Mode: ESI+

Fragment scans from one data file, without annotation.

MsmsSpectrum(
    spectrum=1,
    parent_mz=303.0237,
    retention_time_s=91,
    peaks=[(61.011, 18), (62.019, 100), (63.022, 21), (137.012, 10), (165.006, 54), (179.954, 12), (180.956, 9), (183.017, 18), (223.943, 46), (224.911, 12), (224.945, 88), (225.009, 34), (241.953, 9), (242.956, 22)]
)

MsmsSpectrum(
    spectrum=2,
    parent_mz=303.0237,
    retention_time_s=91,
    peaks=[(61.011, 20), (62.019, 79), (63.022, 22), (71.930, 13), (165.007, 51), (180.955, 11), (183.017, 18), (223.944, 33), (224.946, 100), (225.009, 41), (242.956, 17)]
)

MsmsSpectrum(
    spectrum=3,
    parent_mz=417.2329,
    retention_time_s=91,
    peaks=[(417.233, 100)]
)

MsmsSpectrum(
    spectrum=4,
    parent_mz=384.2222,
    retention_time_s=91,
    peaks=[(367.196, 44), (384.222, 100)]
)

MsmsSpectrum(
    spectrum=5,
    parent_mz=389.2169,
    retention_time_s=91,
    peaks=[(227.164, 19), (389.217, 100)]
)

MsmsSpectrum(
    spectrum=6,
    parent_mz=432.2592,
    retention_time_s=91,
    peaks=[(207.138, 100)]
)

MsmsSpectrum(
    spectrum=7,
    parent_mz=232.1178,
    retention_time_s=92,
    peaks=[(232.118, 100)]
)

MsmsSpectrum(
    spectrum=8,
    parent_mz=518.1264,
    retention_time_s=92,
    peaks=[(92.028, 69), (191.954, 100), (440.114, 85), (518.127, 91)]
)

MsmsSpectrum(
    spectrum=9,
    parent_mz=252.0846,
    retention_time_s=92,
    peaks=[(189.127, 5), (207.138, 100), (208.141, 15), (252.085, 65)]
)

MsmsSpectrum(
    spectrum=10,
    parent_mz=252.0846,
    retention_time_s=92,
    peaks=[(79.022, 85), (98.976, 84), (147.117, 100), (158.997, 63), (176.990, 56), (177.008, 67), (195.000, 76)]
)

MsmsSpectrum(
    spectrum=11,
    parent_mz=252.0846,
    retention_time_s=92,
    peaks=[(79.022, 66), (92.028, 100), (98.976, 47)]
)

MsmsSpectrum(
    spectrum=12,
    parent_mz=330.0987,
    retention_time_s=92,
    peaks=[(189.127, 4), (207.138, 86), (208.141, 13), (225.148, 13), (252.085, 56), (291.092, 100), (292.096, 6), (299.078, 15), (300.078, 4), (330.099, 28)]
)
